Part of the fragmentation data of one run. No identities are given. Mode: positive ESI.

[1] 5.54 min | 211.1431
- 211.1450 | 100
- 86.0947 | 41
- 184.0732 | 16
- 157.0443 | 15
- 98.0564 | 12
- 160.9900 | 12
- 129.9498 | 11
- 166.1249 | 10
- 125.9163 | 10
- 194.1174 | 10
- 163.9875 | 9
- 154.0713 | 8
- 178.0601 | 6

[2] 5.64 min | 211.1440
- 211.1461 | 100
- 83.0224 | 8
- 86.0960 | 6
- 154.0711 | 6
- 170.9527 | 6
- 155.0786 | 5
- 98.0531 | 5
- 143.0555 | 5
- 183.1420 | 5

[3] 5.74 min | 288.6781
- 116.0711 | 100
- 110.0690 | 50
- 251.1534 | 39
- 223.1541 | 34
- 252.1504 | 18
- 178.1361 | 17
- 171.0325 | 16
- 212.0343 | 14
- 233.1412 | 12
- 153.0137 | 12
- 115.0940 | 10
- 208.9515 | 10
- 141.0897 | 9
- 184.1274 | 9
- 189.1064 | 9
- 111.0702 | 5

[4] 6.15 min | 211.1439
- 211.1472 | 100
- 86.0964 | 13
- 138.1275 | 11
- 183.1483 | 10
- 184.1443 | 8
- 154.0757 | 8
- 114.0920 | 8
- 113.0727 | 7
- 126.0529 | 7
- 168.1351 | 7
- 160.0020 | 6
- 110.0700 | 6
- 155.1537 | 6
- 167.0503 | 5
- 208.9029 | 4

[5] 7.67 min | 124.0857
- 124.0864 | 100
- 107.0594 | 10
- 83.0613 | 3
- 81.0673 | 1

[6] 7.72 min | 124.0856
- 124.0860 | 100
- 107.0585 | 7
- 83.0619 | 5

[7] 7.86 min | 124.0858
- 124.0855 | 100
- 116.9728 | 4
- 80.0472 | 4
- 106.0679 | 4
- 84.0559 | 3
- 115.9676 | 3

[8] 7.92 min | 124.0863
- 124.0849 | 100
- 82.0593 | 3

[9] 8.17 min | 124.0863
- 124.0865 | 100
- 83.0597 | 4

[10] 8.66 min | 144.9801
- 121.9655 | 100
- 144.9791 | 27
- 131.9544 | 12
- 86.0411 | 9
- 132.9669 | 9
- 118.0791 | 5

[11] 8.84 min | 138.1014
- 138.1018 | 100
- 110.0699 | 10
- 107.0436 | 10
- 79.0175 | 8
- 121.0726 | 4

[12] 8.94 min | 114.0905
- 114.0893 | 100
- 108.0104 | 18
- 101.5090 | 17
- 86.0591 | 7

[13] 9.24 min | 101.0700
- 101.0706 | 100
- 100.1099 | 14

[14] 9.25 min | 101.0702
- 101.0693 | 100
- 98.0086 | 13

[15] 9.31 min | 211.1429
- 211.1412 | 100
- 166.0931 | 26
- 197.1245 | 19
- 86.0978 | 18
- 114.0917 | 15
- 153.0930 | 13
- 190.9005 | 13
- 129.0995 | 12
- 194.0958 | 12
- 183.0964 | 12
- 182.1366 | 11
- 168.1751 | 10
- 192.8937 | 10
- 205.1023 | 9
- 83.0820 | 9
- 206.1189 | 9

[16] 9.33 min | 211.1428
- 211.1394 | 100
- 190.8982 | 18
- 153.1624 | 9
- 184.1515 | 9
- 207.0736 | 8
- 193.0801 | 8
- 173.0914 | 8
- 193.1917 | 8
- 174.1102 | 7
- 150.1037 | 7
- 167.0799 | 7
- 171.0607 | 6
- 192.1028 | 6
- 197.1416 | 6

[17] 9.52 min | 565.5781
- 310.3174 | 100
- 282.2840 | 82
- 565.5777 | 76
- 299.3114 | 40
- 327.3429 | 39
- 311.3196 | 30
- 309.3274 | 23
- 281.3023 | 22
- 283.2923 | 22
- 300.3145 | 12
- 328.3469 | 5
- 312.3193 | 5

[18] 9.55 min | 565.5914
- 282.2919 | 100
- 310.3249 | 81
- 565.5925 | 55
- 327.3507 | 28
- 299.3189 | 26
- 309.3423 | 20
- 281.3068 | 17
- 311.3269 | 15
- 283.2965 | 15
- 328.3520 | 4
- 300.3245 | 4

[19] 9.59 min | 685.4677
- 685.4647 | 100
- 565.5919 | 27
- 566.5994 | 19
- 587.5665 | 17
- 588.6080 | 7
- 588.5729 | 7
- 190.9125 | 6
- 166.1056 | 6
- 663.5007 | 5
- 205.1416 | 5
- 217.1083 | 4
- 212.1555 | 4
- 212.2086 | 4
- 671.5226 | 4
- 211.1477 | 4
- 188.0857 | 4
- 240.1897 | 4
- 362.1665 | 4
- 567.6017 | 4
- 586.4866 | 4
- 91.1155 | 4
- 194.0983 | 4
- 311.1595 | 4
- 354.2969 | 4
- 244.1695 | 3
- 475.2833 | 3
- 277.2215 | 3
- 362.2147 | 3

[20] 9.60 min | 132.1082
- 109.5191 | 100

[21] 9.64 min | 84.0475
- 84.0460 | 100
- 83.0633 | 13

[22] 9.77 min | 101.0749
- 101.0741 | 100
- 100.1207 | 21

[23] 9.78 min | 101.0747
- 101.0745 | 100

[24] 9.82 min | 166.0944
- 120.0853 | 100
- 166.0963 | 39
- 124.0925 | 15
- 125.0818 | 7
- 148.0934 | 5
- 164.1223 | 5
- 107.0555 | 4
- 121.0858 | 4
- 126.0789 | 3

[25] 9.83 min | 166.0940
- 120.0851 | 100
- 166.0955 | 17
- 103.0579 | 9
- 124.0912 | 9
- 150.0901 | 3

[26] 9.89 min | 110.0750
- 110.0744 | 100
- 88.0076 | 15
- 107.0106 | 15
- 89.0026 | 14

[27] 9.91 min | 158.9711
- 90.9800 | 100
- 100.0609 | 10
- 119.0732 | 10
- 116.0863 | 9
- 148.9677 | 5

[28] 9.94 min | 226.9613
- 90.9805 | 100
- 184.2160 | 34
- 158.9726 | 29
- 161.9766 | 14
- 132.9717 | 12
- 181.1031 | 12
- 143.9639 | 12
- 157.0664 | 12
- 169.0945 | 11
- 145.9616 | 10
- 158.0887 | 10
- 162.1022 | 9
- 97.1071 | 9
- 109.1057 | 9
- 167.1516 | 9
- 171.0887 | 8
- 148.9675 | 7
- 171.9771 | 7
- 187.1108 | 7
- 193.1668 | 7
- 96.0727 | 6

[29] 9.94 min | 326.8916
- 90.9811 | 100
- 158.9682 | 34
- 325.3406 | 21
- 261.9095 | 20
- 325.1742 | 15
- 82.9502 | 14
- 164.0942 | 13
- 218.1359 | 12
- 239.0947 | 12
- 97.1048 | 12
- 153.0999 | 10
- 207.1317 | 10
- 310.1581 | 9
- 283.3378 | 9
- 128.1456 | 8
- 197.1326 | 8
- 308.2971 | 8
- 81.0723 | 8
- 279.9125 | 8
- 310.1177 | 8
- 160.9175 | 7
- 156.0787 | 5

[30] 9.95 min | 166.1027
- 166.1035 | 100
- 120.0850 | 53
- 125.0885 | 44
- 124.0938 | 38
- 148.0937 | 37
- 83.0635 | 19
- 149.0884 | 16
- 126.0914 | 13
- 107.0649 | 11
- 109.0741 | 10
- 147.0986 | 7
- 84.0858 | 7
- 79.0564 | 6
- 126.0571 | 6
- 126.0725 | 6
- 147.0754 | 6
- 121.0901 | 5
- 125.1154 | 5
- 108.0620 | 5
- 148.0633 | 4
- 121.1072 | 4

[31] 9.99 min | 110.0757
- 110.0748 | 100
- 97.0146 | 9
- 92.0504 | 6
- 77.0048 | 5
- 84.0586 | 5
- 88.0114 | 4

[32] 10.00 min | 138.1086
- 138.1078 | 100
- 122.0808 | 9
- 94.0686 | 6
- 97.0867 | 6
- 98.0829 | 5
- 95.0568 | 5
- 83.0849 | 5
- 96.0718 | 5
- 96.0852 | 5
- 108.0616 | 4
- 121.0779 | 4
- 97.9882 | 3

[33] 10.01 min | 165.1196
- 165.1190 | 100
- 148.0933 | 28
- 125.0848 | 18
- 83.0648 | 17
- 124.0936 | 17
- 107.0631 | 8
- 123.0981 | 8
- 149.0873 | 8
- 109.0829 | 6
- 147.0934 | 6
- 106.0698 | 6
- 126.1002 | 6
- 84.0612 | 6
- 95.0622 | 5
- 118.0909 | 5
- 120.0858 | 5
- 143.0819 | 4

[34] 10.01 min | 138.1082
- 138.1095 | 100
- 120.0878 | 7
- 81.0567 | 6
- 98.0979 | 6
- 80.0514 | 4
- 122.0634 | 4
- 123.0818 | 4
- 81.0726 | 4
- 97.0789 | 2

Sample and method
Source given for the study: Homo sapiens
Acquired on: maXis
Material: culture supernatant
Strain: Streptococcus sp. SR1
Method: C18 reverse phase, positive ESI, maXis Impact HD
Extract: SPE, 100% methanol elution
Setting: aerobic
Medium: tryptic soy broth
Title: HMP cultures full set
Keywords: bacteria, cultures, gut
